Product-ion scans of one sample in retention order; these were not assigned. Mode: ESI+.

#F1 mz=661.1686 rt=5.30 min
121.076 [635]
157.056 [421]
183.040 [133]
184.023 [526]
195.037 [154]
201.052 [401]
213.052 [365]
241.050 [329]
395.111 [210]
397.120 [157]
423.110 [1000]
424.113 [197]
425.120 [172]
433.106 [223]
435.104 [145]
441.121 [921]
442.125 [203]
461.100 [159]
625.193 [494]
626.196 [132]
627.198 [235]
661.170 [806]

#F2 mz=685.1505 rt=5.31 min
365.125 [30]
371.154 [53]
419.107 [41]
447.118 [32]
531.200 [25]
545.205 [60]
546.203 [44]
559.205 [29]
573.292 [26]
603.182 [110]
604.189 [81]
605.182 [31]
605.422 [39]
647.174 [1000]
648.174 [326]
649.171 [442]
650.177 [177]
651.162 [31]
681.417 [28]
681.906 [36]
683.153 [303]
685.148 [201]

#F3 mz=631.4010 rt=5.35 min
109.074 [285]
119.060 [78]
121.075 [307]
133.077 [171]
135.055 [68]
139.089 [57]
147.058 [96]
149.073 [102]
159.061 [112]
161.076 [102]
167.085 [1000]
168.090 [64]
189.106 [62]
203.089 [69]
203.124 [67]
213.106 [63]
223.093 [64]
225.111 [61]
315.180 [65]
340.193 [74]
613.392 [164]
614.390 [93]

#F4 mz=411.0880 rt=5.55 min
231.074 [41]
312.901 [38]
331.966 [40]
355.149 [38]
411.086 [1000]

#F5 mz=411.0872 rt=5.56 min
95.020 [30]
105.043 [26]
132.953 [29]
198.920 [34]
261.008 [33]
354.043 [33]
358.220 [26]
411.088 [1000]

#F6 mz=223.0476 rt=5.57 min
132.989 [76]
151.000 [120]
188.951 [81]
190.984 [413]
191.984 [153]
207.016 [529]
208.012 [143]
208.995 [1000]

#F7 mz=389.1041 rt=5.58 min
149.023 [82]
167.035 [113]
207.015 [229]
208.016 [26]
208.997 [29]
223.048 [376]
224.050 [50]
225.027 [1000]
226.026 [195]
227.021 [99]
265.004 [51]
266.987 [30]
281.038 [125]
282.043 [25]
283.030 [41]
285.002 [52]
285.997 [25]
299.050 [307]
300.051 [104]
301.051 [47]

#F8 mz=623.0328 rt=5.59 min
269.924 [39]
289.931 [61]
291.929 [40]
329.948 [37]
331.944 [101]
351.952 [80]
353.945 [36]
393.963 [189]
413.971 [131]
415.967 [130]
455.982 [175]
457.977 [55]
475.989 [190]
477.985 [324]
478.984 [47]
540.004 [851]
541.006 [95]
558.016 [273]
623.031 [1000]

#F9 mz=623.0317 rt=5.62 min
269.923 [42]
289.932 [53]
290.915 [40]
329.948 [39]
331.944 [100]
351.952 [84]
393.963 [195]
395.959 [40]
413.970 [120]
415.967 [98]
455.982 [148]
457.981 [58]
475.990 [200]
477.985 [342]
540.004 [848]
541.007 [104]
558.015 [282]
623.032 [1000]

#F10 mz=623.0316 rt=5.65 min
269.924 [39]
289.932 [61]
291.927 [41]
331.943 [87]
333.940 [41]
351.950 [59]
353.947 [49]
393.963 [182]
395.960 [42]
413.971 [117]
415.967 [101]
455.983 [154]
457.981 [48]
475.990 [188]
477.986 [322]
478.984 [49]
540.004 [842]
541.006 [97]
558.016 [250]
623.032 [1000]

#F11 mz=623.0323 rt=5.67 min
289.931 [49]
291.928 [37]
331.944 [101]
351.951 [61]
353.949 [38]
393.964 [186]
413.971 [115]
415.966 [119]
455.982 [161]
457.979 [62]
475.989 [173]
477.986 [319]
540.005 [860]
541.008 [95]
558.014 [290]
623.032 [1000]

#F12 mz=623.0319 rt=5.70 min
287.937 [38]
289.930 [43]
331.943 [89]
351.951 [76]
353.947 [37]
393.964 [164]
413.970 [109]
415.965 [107]
455.982 [159]
457.979 [53]
475.989 [166]
477.985 [327]
478.986 [40]
540.003 [836]
541.005 [93]
558.016 [271]
623.032 [1000]

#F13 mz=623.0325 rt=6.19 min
289.931 [62]
290.915 [40]
331.944 [104]
351.951 [81]
353.946 [45]
393.964 [186]
413.971 [122]
415.967 [98]
455.983 [166]
457.978 [53]
475.990 [190]
477.986 [382]
478.985 [41]
540.003 [886]
541.008 [92]
558.016 [285]
623.032 [1000]

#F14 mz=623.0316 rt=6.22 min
289.932 [72]
291.926 [42]
331.943 [137]
351.951 [81]
393.963 [186]
413.971 [132]
415.966 [114]
455.981 [171]
457.980 [48]
475.988 [189]
477.985 [369]
540.004 [857]
541.007 [88]
558.016 [305]
623.032 [1000]

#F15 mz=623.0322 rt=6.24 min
125.966 [36]
269.924 [35]
287.935 [45]
289.930 [51]
291.927 [35]
329.947 [38]
331.943 [95]
351.951 [56]
353.947 [37]
393.963 [199]
413.972 [125]
415.965 [115]
455.982 [179]
457.977 [54]
475.989 [180]
477.986 [331]
540.004 [843]
541.006 [108]
558.016 [292]
623.032 [1000]

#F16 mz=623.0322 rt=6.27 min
269.923 [36]
287.935 [41]
289.930 [64]
290.917 [37]
291.928 [36]
331.945 [104]
351.952 [70]
353.945 [43]
373.953 [35]
391.969 [36]
393.963 [198]
413.971 [125]
415.967 [117]
455.983 [170]
457.978 [48]
475.989 [194]
477.984 [321]
478.984 [50]
540.004 [884]
541.006 [93]
558.015 [283]
623.032 [1000]

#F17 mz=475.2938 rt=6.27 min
251.031 [1000]
252.039 [55]
307.100 [612]
308.103 [152]
325.109 [56]
363.165 [588]
364.172 [178]
419.223 [57]

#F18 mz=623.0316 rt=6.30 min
289.932 [56]
290.916 [36]
329.947 [37]
331.944 [97]
351.952 [51]
353.947 [38]
393.964 [180]
413.971 [100]
415.967 [110]
455.983 [156]
457.978 [48]
475.990 [174]
477.986 [319]
540.004 [845]
541.007 [87]
558.016 [268]
559.017 [36]
623.032 [1000]

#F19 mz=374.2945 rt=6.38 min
162.898 [54]
188.986 [45]
222.127 [55]
355.952 [59]
374.293 [1000]

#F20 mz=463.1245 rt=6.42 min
73.016 [41]
149.023 [66]
167.035 [53]
207.015 [227]
223.047 [631]
224.049 [130]
225.027 [874]
226.027 [185]
227.021 [84]
265.007 [36]
266.987 [57]
281.038 [318]
282.038 [96]
283.020 [88]
284.020 [40]
284.997 [165]
285.997 [47]
297.073 [46]
299.049 [1000]
300.050 [286]
301.048 [168]
355.060 [125]

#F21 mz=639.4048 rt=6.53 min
107.057 [57]
135.057 [53]
149.075 [1000]
150.078 [62]
157.078 [74]
165.070 [130]
183.101 [53]
185.074 [72]
203.126 [123]
215.127 [406]
221.140 [95]
222.141 [57]
223.095 [84]
255.163 [122]
281.177 [169]
345.207 [74]
347.191 [73]
371.227 [78]
481.290 [107]
547.345 [151]
548.346 [90]
639.402 [262]

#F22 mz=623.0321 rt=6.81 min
269.925 [42]
287.936 [38]
289.932 [48]
290.914 [38]
331.943 [107]
351.952 [73]
353.946 [42]
393.963 [174]
413.971 [114]
415.967 [102]
455.982 [172]
457.981 [50]
475.990 [208]
477.985 [268]
540.004 [828]
541.006 [94]
558.015 [258]
623.032 [1000]

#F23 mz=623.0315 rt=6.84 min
289.930 [62]
331.944 [112]
351.952 [74]
373.956 [38]
393.964 [189]
395.958 [38]
413.972 [146]
415.966 [114]
455.982 [164]
457.978 [62]
475.990 [189]
477.985 [341]
478.980 [45]
540.004 [903]
541.007 [95]
558.014 [275]
559.019 [41]
623.031 [1000]

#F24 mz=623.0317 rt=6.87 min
289.933 [44]
331.945 [85]
333.941 [36]
351.951 [78]
353.948 [38]
373.956 [38]
393.963 [184]
413.971 [115]
415.966 [124]
455.982 [165]
457.977 [53]
475.989 [183]
477.985 [300]
540.004 [769]
541.007 [98]
558.015 [241]
623.032 [1000]

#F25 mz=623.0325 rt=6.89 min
269.923 [44]
289.931 [58]
329.950 [41]
331.944 [92]
351.952 [71]
393.963 [196]
395.960 [44]
413.970 [112]
415.965 [107]
455.983 [165]
457.979 [45]
475.989 [183]
477.985 [323]
540.004 [821]
541.009 [90]
558.016 [286]
559.015 [37]
623.031 [1000]

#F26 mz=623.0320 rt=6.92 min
289.931 [56]
290.916 [38]
311.938 [38]
331.944 [98]
351.950 [76]
353.948 [44]
373.956 [43]
393.964 [172]
413.970 [115]
415.966 [124]
455.982 [158]
457.978 [47]
475.990 [175]
477.985 [336]
478.984 [46]
540.004 [926]
541.007 [114]
558.016 [291]
623.032 [1000]

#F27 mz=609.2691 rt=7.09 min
64.945 [28]
128.926 [35]
200.936 [50]
262.913 [22]
280.881 [33]
331.202 [23]
355.064 [24]
407.958 [25]
450.233 [36]
463.240 [26]
477.224 [62]
491.254 [22]
521.263 [23]
533.257 [57]
534.252 [24]
535.228 [33]
536.237 [49]
550.256 [492]
551.254 [114]
552.262 [27]
609.271 [1000]

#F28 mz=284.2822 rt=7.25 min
74.031 [40]
81.041 [29]
88.047 [101]
95.056 [27]
102.064 [92]
240.251 [60]
284.282 [1000]

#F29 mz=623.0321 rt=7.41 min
287.935 [37]
289.931 [56]
290.915 [47]
291.927 [38]
331.944 [115]
351.950 [63]
353.949 [40]
393.964 [211]
413.971 [131]
415.966 [115]
455.983 [180]
457.978 [62]
475.990 [198]
477.986 [327]
478.982 [40]
540.004 [910]
541.005 [93]
558.015 [291]
623.032 [1000]

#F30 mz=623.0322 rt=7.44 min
269.923 [37]
289.930 [47]
291.926 [42]
331.943 [99]
333.938 [36]
351.951 [68]
353.946 [41]
373.955 [46]
393.964 [173]
413.971 [104]
415.967 [91]
455.983 [153]
457.983 [40]
475.989 [172]
477.984 [310]
478.984 [42]
540.004 [774]
541.007 [89]
558.015 [281]
623.032 [1000]

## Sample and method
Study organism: Rivulariaceae
MS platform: maXis
Preparation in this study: Cyanobacteria extracts and SPE fractions; UltiMate 3000 UPLC, Kinetex 1.7 um C18 column (50x2.1 mm), maXis Impact HD Q-TOF, ESI.
Study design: Extracts and solid-phase extraction (SPE) fractions of cyanobacteria (Rivulariaceae) were analysed by LC-MS/MS for molecular networking. The runs include crude extracts, SPE fractions, methanol blanks and QC samples; no treatment comparison is designed.
Method: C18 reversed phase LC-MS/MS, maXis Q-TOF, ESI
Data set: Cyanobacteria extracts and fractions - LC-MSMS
